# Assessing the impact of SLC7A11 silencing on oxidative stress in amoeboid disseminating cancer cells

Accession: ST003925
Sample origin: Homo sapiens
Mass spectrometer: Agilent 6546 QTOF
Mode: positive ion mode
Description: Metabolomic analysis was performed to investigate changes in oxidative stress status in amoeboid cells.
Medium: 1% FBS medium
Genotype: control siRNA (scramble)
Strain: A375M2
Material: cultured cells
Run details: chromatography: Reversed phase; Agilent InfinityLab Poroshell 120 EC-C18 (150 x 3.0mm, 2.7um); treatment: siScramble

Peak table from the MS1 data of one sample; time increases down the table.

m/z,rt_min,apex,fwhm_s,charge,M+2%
200.928,9.12,8.9e3,21,-,-
326.867,9.12,5.6e3,19,-,-
320.851,9.12,5.5e3,19,-,-
428.827,9.14,2.5e4,24,1,7
198.940,9.14,2.4e4,22,-,-
298.869,9.14,1.6e4,21,-,-
599.388,9.14,1.5e4,7,1,-
227.175,9.14,1.4e4,8,1,-
626.763,9.14,7.7e3,10,-,-
176.979,9.14,6.2e3,24,-,-
578.364,9.14,5.9e3,5,-,-
109.943,9.16,9.9e3,20,-,-
118.946,9.16,6.9e3,19,-,-
100.112,9.17,8.2e3,8,-,-
134.099,9.17,6.0e3,27,-,-
124.075,9.19,9.9e3,5,-,-
363.161,9.22,1.2e4,8,-,-
339.085,9.22,7.8e3,7,-,-
102.091,9.22,7.2e3,8,-,-
124.042,9.22,6.5e3,15,-,-
193.094,9.24,1.1e4,6,-,-
348.054,9.24,8.5e3,13,-,-
671.113,9.24,5.5e3,14,-,-
401.939,9.26,2.3e4,16,-,-
544.994,9.26,2.0e4,14,1,-
682.037,9.26,1.9e4,13,1,-
512.091,9.26,1.7e4,14,1,-
332.076,9.26,1.0e4,13,-,-
123.045,9.26,9.8e3,10,-,-
287.084,9.26,8.6e3,14,1,-
183.015,9.26,7.7e3,14,-,-
732.016,9.26,7.3e3,14,-,-
142.015,9.26,7.1e3,13,-,-
364.981,9.26,6.6e3,14,-,-
365.968,9.27,2.7e4,13,-,-
506.074,9.27,2.6e4,13,-,-
329.109,9.27,2.5e4,6,1,-
452.150,9.27,1.9e4,12,1,26
351.092,9.27,1.7e4,6,-,-
139.025,9.27,1.6e4,15,-,-
